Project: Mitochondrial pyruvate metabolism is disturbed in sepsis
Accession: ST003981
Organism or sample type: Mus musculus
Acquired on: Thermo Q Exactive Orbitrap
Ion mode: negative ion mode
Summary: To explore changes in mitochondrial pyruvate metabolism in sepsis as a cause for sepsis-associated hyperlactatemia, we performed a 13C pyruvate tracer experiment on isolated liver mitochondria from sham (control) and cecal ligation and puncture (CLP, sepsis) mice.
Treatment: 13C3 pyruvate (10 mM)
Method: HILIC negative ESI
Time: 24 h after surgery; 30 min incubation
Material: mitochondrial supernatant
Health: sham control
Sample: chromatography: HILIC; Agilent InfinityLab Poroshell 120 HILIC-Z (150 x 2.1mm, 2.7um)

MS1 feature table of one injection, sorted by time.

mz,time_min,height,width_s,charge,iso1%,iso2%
141.019,17.69,3.9e5,4,-,-,-
165.019,17.71,2.0e6,27,1,9,-
188.101,17.72,3.9e5,84,-,-,-
129.056,17.74,9.5e6,19,-,-,-
143.108,17.74,3.5e6,44,-,-,-
147.030,17.75,9.2e5,5,-,-,-
236.092,17.75,4.7e5,54,-,-,-
274.165,17.77,1.1e6,61,1,16,-
187.097,17.78,4.2e6,88,-,-,-
182.118,17.80,1.6e6,57,-,-,-
303.191,17.81,4.2e5,85,-,-,-
144.111,17.81,3.3e5,38,-,-,-
129.056,17.83,1.0e7,17,-,-,-
286.165,17.83,2.4e6,57,1,16,-
159.066,17.83,1.4e6,61,-,-,-
167.035,17.83,1.1e6,26,1,9,-
238.071,17.85,3.6e5,38,-,-,-
147.030,17.86,9.4e5,5,-,-,-
157.051,17.91,1.6e6,38,-,-,-
138.092,17.91,3.4e5,79,-,-,-
154.124,17.91,3.2e5,44,-,-,-
205.035,17.98,3.9e5,30,-,-,-
116.921,17.99,3.3e6,158,-,-,-
147.030,17.99,1.0e6,3,-,-,-
128.108,17.99,9.6e5,29,-,-,-
130.944,18.03,1.1e7,6,-,-,-
147.030,18.07,9.8e5,11,-,-,-
240.123,18.15,1.1e6,29,-,-,-
243.123,18.20,3.8e5,51,-,-,-
243.171,18.26,3.8e5,69,-,-,-
143.071,18.36,2.6e6,53,-,-,-
147.030,18.39,9.9e5,7,-,-,-
137.024,18.40,1.2e6,36,-,-,-
195.150,18.40,5.9e5,50,-,-,-
155.002,18.41,5.8e6,89,-,-,-
147.030,18.50,9.7e5,8,-,-,-
155.002,18.55,5.6e6,3,-,-,-
147.030,18.58,9.6e5,4,-,-,-
203.092,18.61,3.2e5,65,-,-,-
219.087,18.62,3.7e5,30,-,-,-
154.051,18.63,1.1e6,34,-,-,-
230.139,18.65,7.7e5,42,-,-,-
228.087,18.65,5.3e5,63,-,-,-
186.113,18.71,4.3e6,50,1,10,-
231.087,18.71,4.3e5,32,-,-,-
169.012,18.83,3.4e5,184,-,-,-
282.170,18.83,3.3e5,51,-,-,-
147.030,18.93,1.1e6,19,-,-,-
147.030,18.99,9.9e5,4,-,-,-
155.002,19.02,5.8e6,74,-,-,-
178.087,19.03,1.4e6,49,-,-,-
212.092,19.03,1.2e6,132,-,-,-
225.160,19.03,4.9e5,37,-,-,-
99.006,19.04,5.1e5,192,-,-,-
147.030,19.05,1.1e6,6,-,-,-
273.181,19.07,3.5e5,99,-,-,-
260.186,19.11,3.6e5,78,-,-,-
147.030,19.16,1.1e6,5,-,-,-
296.185,19.16,6.6e5,67,1,18,-
147.030,19.22,1.2e6,3,-,-,-
147.030,19.28,1.2e6,3,-,-,-
158.090,19.29,9.3e5,65,-,-,-
260.149,19.31,1.2e6,73,-,-,-
147.030,19.31,1.0e6,4,-,-,-
239.089,19.32,3.3e5,42,-,-,-
157.087,19.35,1.1e7,54,-,-,-
221.139,19.35,3.7e5,74,-,-,-
99.082,19.38,1.3e6,35,-,-,-
169.062,19.39,9.1e5,28,-,-,-
353.160,19.39,3.5e5,85,-,-,-
171.066,19.43,8.5e6,24,1,8,-
127.076,19.43,2.5e6,30,1,8,-
282.133,19.43,6.2e5,33,-,-,-
185.043,19.43,3.1e5,175,-,-,-
239.139,19.44,1.3e6,38,-,-,-
285.181,19.44,5.6e5,54,-,-,-
240.087,19.45,7.0e5,37,-,-,-
122.025,19.51,2.6e6,1059,-,-,-
163.040,19.51,6.4e5,34,-,-,-
172.098,19.54,4.8e6,135,-,-,-
173.101,19.60,4.3e5,58,-,-,-
199.097,19.64,5.0e5,46,-,-,-
147.030,19.65,1.2e6,6,-,-,-
286.237,19.69,8.5e5,56,-,-,-
187.097,19.71,5.6e6,21,1,9,-
147.030,19.72,1.2e6,3,-,-,-
135.045,19.74,4.8e6,23,1,9,-
97.066,19.75,3.8e5,40,-,-,-
222.149,19.76,5.7e5,90,-,-,-
203.128,19.77,6.2e5,77,-,-,-
171.103,19.78,3.6e6,18,-,-,-
147.030,19.78,1.2e6,4,-,-,-
195.100,19.78,7.1e5,27,-,-,-
115.920,19.80,9.9e5,3,-,-,-
155.002,19.86,5.0e6,8,-,-,-
147.030,19.86,1.2e6,8,-,-,-
172.106,19.88,4.3e5,35,-,-,-
252.087,19.89,4.7e5,30,-,-,-
159.103,19.90,5.1e6,8,-,-,-
250.108,19.95,4.7e6,35,1,13,-
